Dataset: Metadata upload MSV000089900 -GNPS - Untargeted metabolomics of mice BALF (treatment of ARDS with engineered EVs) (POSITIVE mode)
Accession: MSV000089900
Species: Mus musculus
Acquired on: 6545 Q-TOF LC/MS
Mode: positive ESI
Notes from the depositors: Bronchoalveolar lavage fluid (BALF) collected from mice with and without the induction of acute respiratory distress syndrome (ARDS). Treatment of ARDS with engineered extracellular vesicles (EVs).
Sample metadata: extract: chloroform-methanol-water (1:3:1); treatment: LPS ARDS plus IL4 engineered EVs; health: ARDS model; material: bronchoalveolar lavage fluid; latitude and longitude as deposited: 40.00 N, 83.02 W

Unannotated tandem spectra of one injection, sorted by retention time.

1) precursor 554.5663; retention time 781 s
554.558 999
543.547 170
543.299 61
543.220 52
542.055 48
541.966 43
538.800 45
450.745 52
409.874 39
284.139 78
279.819 57
265.161 41
232.132 53
221.141 77
209.111 61
189.041 54
188.099 102
177.110 87
166.090 122
144.078 71
133.086 116
89.061 396
67.015 118

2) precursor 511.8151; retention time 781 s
511.815 999
502.816 13
499.962 21
495.564 18
485.290 23
483.530 17
455.948 26
452.524 31
443.268 20
419.257 20
415.252 21
397.247 29
331.210 36
328.940 12
323.876 38
265.168 12
244.154 25
243.151 76
239.148 14
221.140 39
220.131 32
188.102 15
133.087 38
87.044 16
73.027 25
70.037 28

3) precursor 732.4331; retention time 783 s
732.435 999
730.715 35
729.737 10
727.085 9
726.435 21
724.743 29
724.708 29
702.733 7
678.390 29
677.229 29
647.499 9
575.997 9
542.895 13
491.009 14
470.934 23
411.903 19
265.163 8
254.143 15
177.109 18
144.071 8
133.088 24

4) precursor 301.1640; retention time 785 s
301.164 999
283.275 46
282.950 18
282.931 14
273.852 7
273.129 113
265.929 30
263.057 11
255.128 12
251.885 27
250.912 22
239.025 49
237.804 7
230.874 6
230.140 7
229.198 6
229.141 138
228.254 6
222.940 12
211.129 16
175.147 37
70.984 17
55.056 23
55.017 31

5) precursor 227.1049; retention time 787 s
197.096 50
194.995 221
194.968 64
194.940 195
165.982 48
127.950 433
123.114 210
112.048 234
109.064 149
100.110 178
89.062 145
88.981 138
85.027 196
84.959 999
83.085 348
73.064 157

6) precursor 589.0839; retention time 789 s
589.081 999
580.797 18
578.316 31
573.544 27
569.734 17
561.317 11
560.304 21
556.305 12
484.250 12
471.449 23
463.921 28
449.733 18
328.162 19
265.164 17
230.117 18
220.112 37
217.075 14
210.118 44
190.121 29
177.117 21
133.087 29
111.041 19
97.061 23
89.058 23
73.029 11

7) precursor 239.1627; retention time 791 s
239.164 336
222.109 140
220.997 161
210.907 44
207.079 122
206.989 507
206.914 191
193.057 174
192.970 448
189.941 206
189.066 605
176.933 348
169.008 129
160.939 999
146.959 305
108.051 288
84.957 690
83.083 90
82.944 417
61.001 149
57.068 182

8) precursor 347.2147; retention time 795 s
329.209 911
321.941 267
319.165 396
316.970 265
311.204 365
285.192 251
283.141 999
281.188 291
279.083 231
275.174 352
271.167 241
269.186 356
263.147 383
253.158 356
227.142 292
225.078 496
212.163 457
179.113 229
161.096 350
147.113 265
123.080 628
121.068 392
111.042 492
107.085 328
98.067 341
97.062 262
93.066 383
59.046 519

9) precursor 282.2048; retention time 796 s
282.205 208
264.128 68
250.179 999

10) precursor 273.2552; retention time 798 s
273.256 999
255.982 30
255.154 34
255.093 17
254.897 32
242.048 18
241.972 21
240.878 31
239.932 45
229.062 20
228.197 367
226.898 45
213.031 17
209.051 17
179.145 71

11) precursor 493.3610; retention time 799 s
317.169 63
307.761 40
266.171 999
250.178 594
168.109 46
144.080 49
133.055 41
89.060 93
58.042 55

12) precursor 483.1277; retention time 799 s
483.128 999
471.999 64
465.311 23
426.105 35
423.156 18
380.124 11
376.893 51
359.682 71
355.724 11
355.664 122
354.859 83
351.877 12
344.308 27
291.153 40
263.130 16
251.123 46
250.181 62
237.150 31
203.027 21
187.080 62
131.057 19
121.059 30
111.007 53
89.060 12

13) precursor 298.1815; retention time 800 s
281.054 99
270.170 44
267.067 117
266.163 999
261.043 53
252.166 500
252.088 84
250.145 121
232.980 122
222.154 122
214.925 41
205.015 187
200.911 66
197.119 242
194.931 58
157.921 81
144.939 138
124.990 63
84.011 108

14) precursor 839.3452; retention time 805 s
768.616 51
750.134 65
608.421 59
499.936 45
454.175 93
453.289 41
453.171 999
438.280 47
435.160 292
409.164 266
402.731 52
352.210 45
333.116 42
317.160 50
229.120 52
211.122 63
97.067 44
83.050 132
81.034 46

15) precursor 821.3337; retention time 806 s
821.335 999
819.649 149
819.394 158
819.230 163
819.093 158
818.936 141
818.560 90
818.400 160
818.179 44
817.825 109
817.339 31
817.283 153
816.099 140
815.377 143
814.645 194
814.570 143
808.305 38
807.670 145
748.113 33
736.846 54
723.040 33
707.676 29
698.383 59
436.158 29
435.162 183
410.161 31
409.229 28
409.163 597

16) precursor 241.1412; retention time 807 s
241.141 999
212.998 139
209.150 233
196.136 332
191.049 177
190.940 284
190.908 261
181.124 62
176.985 44
153.055 91
149.937 228
130.946 90
105.034 204
96.087 323
84.960 231
83.087 252

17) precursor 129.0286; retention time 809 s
129.031 999
111.080 15
109.023 51
104.039 52
100.932 138
97.005 220
96.935 36
85.012 114
84.960 19

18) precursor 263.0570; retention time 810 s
245.989 244
244.971 462
240.951 138
231.002 375
216.199 201
214.022 257
213.007 503
212.945 407
211.916 555
199.116 570
198.940 784
186.940 45
186.903 493
136.934 127
132.899 896
126.996 550
125.989 90
119.865 62
118.084 410
95.086 999
84.960 575

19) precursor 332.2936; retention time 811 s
332.296 999
315.198 94
315.171 236
291.887 472
278.933 130
273.145 91
273.024 107
268.946 486
268.919 99
267.872 135
259.004 155
256.994 341
252.907 265
240.027 135
223.066 262
199.008 268
194.941 93
191.071 260
183.036 197
159.080 178
149.059 151
135.118 262
123.115 216
111.004 123
86.957 117
84.958 235
71.051 180
57.071 265

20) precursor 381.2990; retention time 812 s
381.298 569
364.004 469
349.973 411
349.135 253
348.968 790
335.210 329
334.077 338
333.050 999
331.145 273
321.099 301
317.899 810
317.012 194
316.864 776
299.892 276
288.701 193
256.992 199
249.039 585
245.068 203
237.113 212
225.069 364
189.946 487
180.969 196
147.042 327
137.132 271
133.977 330
128.987 465
100.047 514
58.961 503

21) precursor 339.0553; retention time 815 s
339.055 999
321.183 78
307.188 201
306.176 79
302.898 41
302.087 37
297.290 59
293.182 64
293.038 265
288.763 82
278.956 151
261.936 50
260.876 181
251.020 167
249.122 92
239.000 34
232.907 55
231.071 73
219.157 40
212.891 115
210.988 181
165.090 81
140.999 224
140.903 109
112.990 189
99.043 122
69.068 178
57.069 114

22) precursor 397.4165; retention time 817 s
397.416 999
380.266 11
379.748 14
379.243 10
379.210 12
379.184 15
379.018 37
378.994 15
378.891 7
376.804 39
365.825 21
365.291 10
365.191 13
365.159 12
365.134 16
364.980 22
364.282 6
342.711 47
339.207 22
279.837 14
243.060 13
241.139 16
221.136 36
199.126 27
197.076 9

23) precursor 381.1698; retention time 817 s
381.170 999
363.253 184
363.198 182
349.200 122
349.089 51
348.974 86
335.853 166
335.067 52
334.857 121
333.045 222
330.857 139
325.035 184
317.163 119
317.114 84
312.895 77
299.914 83
295.886 115
292.813 117
284.914 103
275.160 118
269.170 55
264.146 121
256.901 159
221.082 99
214.912 146
188.909 106
167.089 53
143.032 68

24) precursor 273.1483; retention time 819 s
273.149 999
255.092 90
245.188 139
241.070 32
226.900 141
226.885 293
224.993 48
224.951 338
223.949 136
221.954 59
213.748 35
213.029 157
211.916 131
210.141 16
210.103 169
208.970 20
208.915 310
202.892 109
196.078 150
192.934 112
154.128 83
147.079 341
120.087 27
83.084 111
69.067 48
69.000 237

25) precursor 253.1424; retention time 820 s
234.931 120
232.954 116
228.027 147
224.835 359
221.095 625
218.037 288
217.104 202
216.939 443
207.144 102
207.029 196
206.977 270
203.960 105
203.038 881
202.944 163
188.944 299
188.910 425
186.057 999
174.954 465
165.051 306
148.956 188
142.991 523
139.147 89
130.947 334
123.079 358
119.016 476
84.965 178
83.048 424

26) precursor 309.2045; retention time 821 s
309.205 999
291.174 83
291.116 87
291.041 80
290.897 101
277.021 112
263.046 84
261.937 186
258.925 150
257.959 79
255.931 79
247.012 87
246.095 120
245.957 106
240.984 78
240.025 92
226.901 132
212.941 104
206.099 80
199.938 84
181.105 106
165.124 96
131.051 86
89.060 132
88.978 154
83.084 98
58.961 157
57.034 149

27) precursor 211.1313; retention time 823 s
211.131 999
192.932 39
180.950 52
178.982 63
120.017 6
84.961 52
83.950 20

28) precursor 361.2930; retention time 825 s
361.294 999
345.128 19
344.901 11
329.121 6
329.086 9
329.052 28
328.936 10
296.796 8
195.120 6
114.073 9

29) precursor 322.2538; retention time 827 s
322.254 999
305.145 100
304.930 72
304.269 39
291.154 33
291.020 31
290.949 28
278.275 30
277.059 26
264.062 136
262.177 27
260.274 21
259.271 65
259.030 60
258.899 79
258.159 30
257.908 23
240.889 103
239.949 12
236.066 72
232.840 7
231.863 22
213.038 17
201.887 35
201.088 41
164.853 21
159.111 26
152.947 85

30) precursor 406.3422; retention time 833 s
388.309 116
369.863 42
347.193 41
345.300 45
344.313 559
326.290 57
320.155 53
301.292 103
300.291 999
257.267 66
256.263 210
253.082 84
190.141 77
190.126 68
132.100 42
87.098 41
70.065 115
57.031 62

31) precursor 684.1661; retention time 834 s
648.315 47
639.163 120
638.160 999
595.173 111
594.171 295
522.142 45
521.142 218
498.157 44
478.263 59
102.064 47

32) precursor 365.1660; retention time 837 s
347.207 92
333.207 100
333.140 999
329.262 195
318.954 62
317.143 44
313.184 43
303.300 70
300.926 59
281.936 128
277.074 453
272.141 155
271.139 926
267.166 63
266.174 64
263.244 51
260.103 141
255.109 144
253.048 63
244.992 72
237.072 91
233.008 79
231.094 176
221.039 45
221.014 283
213.231 121
164.032 44
59.051 111

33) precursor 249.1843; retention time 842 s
249.182 999
230.921 40
203.960 20
198.978 43
196.940 45
187.978 78
187.879 195
187.112 10
187.071 138
185.023 81
177.955 106
173.005 43
165.023 77
163.027 102
154.935 116
142.980 146
141.981 45
121.087 75
117.989 22
59.051 86

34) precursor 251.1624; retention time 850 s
233.951 296
233.084 434
218.908 199
215.930 365
208.016 174
204.998 62
204.979 319
193.157 344
192.942 197
188.904 621
187.950 999
177.129 71
145.016 250
117.123 91
89.025 293
81.069 553
57.071 991

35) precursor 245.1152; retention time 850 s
226.921 45
213.132 355
213.017 187
201.097 118
188.989 96
183.065 44
183.010 999
181.108 245
178.912 209
176.989 119
168.916 216
160.990 223
155.979 45
149.132 310
113.037 138
112.989 245
84.959 532
83.083 65
80.951 90
69.068 546
55.055 129

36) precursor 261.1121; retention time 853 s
261.111 999
237.092 39
229.081 90
229.038 76
228.967 163
226.872 208
210.932 189
205.935 122
197.188 53
197.083 280
187.105 188
185.102 22
175.108 139
171.999 120
156.145 158
140.986 92
95.087 124
69.070 170
65.052 20
65.037 96

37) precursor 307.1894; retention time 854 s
307.190 858
290.031 57
289.239 55
275.194 67
251.023 701
250.182 56
249.182 52
244.974 52
243.913 48
238.944 77
231.089 57
225.128 86
215.022 51
205.016 53
161.993 111
160.990 999
145.014 67
144.973 78
84.960 120

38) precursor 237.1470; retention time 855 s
219.176 209
218.932 297
192.940 68
172.986 445
171.963 116
163.110 126
161.947 137
160.993 160
160.896 97
159.940 105
154.973 123
149.100 276
149.062 142
148.114 71
142.981 149
138.090 212
113.000 77
110.093 85
84.959 999
81.034 127
73.066 127
69.071 118
67.052 82

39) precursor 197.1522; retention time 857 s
184.913 289
179.139 233
169.163 542
166.048 220
164.943 192
161.081 468
139.119 183
137.124 64
137.099 530
135.005 76
134.989 318
134.916 223
133.028 348
132.979 306
127.129 55
127.109 296
109.095 267
106.979 800
104.010 270
95.085 999
87.084 95
86.110 101
85.025 352
84.960 220
81.031 65
80.946 203
57.068 352

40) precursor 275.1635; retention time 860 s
275.163 999
257.263 269
239.111 157
232.149 69
231.777 82
231.139 404
227.162 20
225.249 31
214.916 309
208.922 29
207.071 115
199.054 142
197.132 86
197.032 243
192.943 74
192.920 145
187.102 35
181.966 171
171.047 43
170.930 129
119.083 48
84.957 211
71.049 157
57.068 121

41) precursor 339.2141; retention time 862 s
339.213 431
321.246 67
307.191 999
307.086 258
293.223 52
293.190 93
293.037 82
281.064 55
279.153 166
275.184 492
272.993 115
257.943 118
251.027 519
239.906 80
223.208 70
212.946 88
207.976 88
207.095 81
171.062 75
167.072 77
160.991 250
154.128 189
135.110 78
123.113 70
121.098 207
84.963 204
83.007 62
71.085 63

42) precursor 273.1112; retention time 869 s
256.266 769
245.151 768
241.072 601
237.806 112
237.233 174
227.240 84
227.202 599
222.934 58
222.893 999
203.024 447
197.071 376
196.939 125
189.046 738
183.014 318
176.950 989
175.932 800
167.088 318
159.066 664
156.109 828
116.068 608
96.052 441
89.059 138
82.944 332
82.073 759

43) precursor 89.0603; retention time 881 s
89.060 999
60.989 13
60.973 59
60.952 162
60.062 16
57.071 60
56.942 177

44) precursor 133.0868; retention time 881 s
133.085 111
101.008 999
100.934 65
89.060 95
88.969 209
68.981 71

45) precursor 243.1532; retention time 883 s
226.746 51
220.131 252
199.126 999
177.110 814
133.084 282
102.067 373
97.077 47
87.041 59

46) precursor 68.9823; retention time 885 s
69.200 84
69.071 999
69.033 381
68.980 329

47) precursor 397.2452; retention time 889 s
384.807 382
380.226 139
370.186 381
364.987 125
362.425 189
360.228 160
353.715 137
331.204 269
331.140 300
313.907 356
309.866 190
309.688 113
309.194 891
308.142 126
289.191 239
280.182 346
279.842 197
265.165 999
263.149 256
251.139 191
243.155 338
221.140 413
215.129 127
199.126 578
195.062 335
177.112 219
146.094 164
80.055 335

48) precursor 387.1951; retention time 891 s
387.194 999
378.772 20
372.019 33
371.229 31
368.920 26
355.218 24
354.996 12
350.301 21
341.933 10
333.206 9
331.122 8
295.195 15
276.758 5
258.155 26
257.150 10
155.101 46

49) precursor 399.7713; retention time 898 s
399.771 999
384.321 29
383.314 19
382.169 16
381.965 39
381.229 12
368.066 13
367.840 27
367.247 17
367.192 18
363.296 24
354.197 21
340.235 32
336.124 25
335.156 28
334.205 37
331.182 17
320.288 31
319.288 13
319.197 30
310.203 11
211.038 15

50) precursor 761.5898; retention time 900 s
761.586 999
759.299 41
758.979 35
757.769 22
757.607 13
757.143 12
755.101 26
749.432 30
727.434 30
721.921 15
718.855 28
710.888 30
708.056 34
696.744 16
677.842 25
672.660 18
623.714 15
594.380 14
583.334 15
520.922 11
309.194 14
243.154 27
188.097 22
184.073 45
102.064 11
100.990 38

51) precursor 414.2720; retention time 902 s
414.271 999
398.996 13
397.171 11
393.354 5
391.801 6
383.117 7
382.162 6
379.281 17
369.385 128
364.988 10
346.019 9
311.085 12
82.069 9
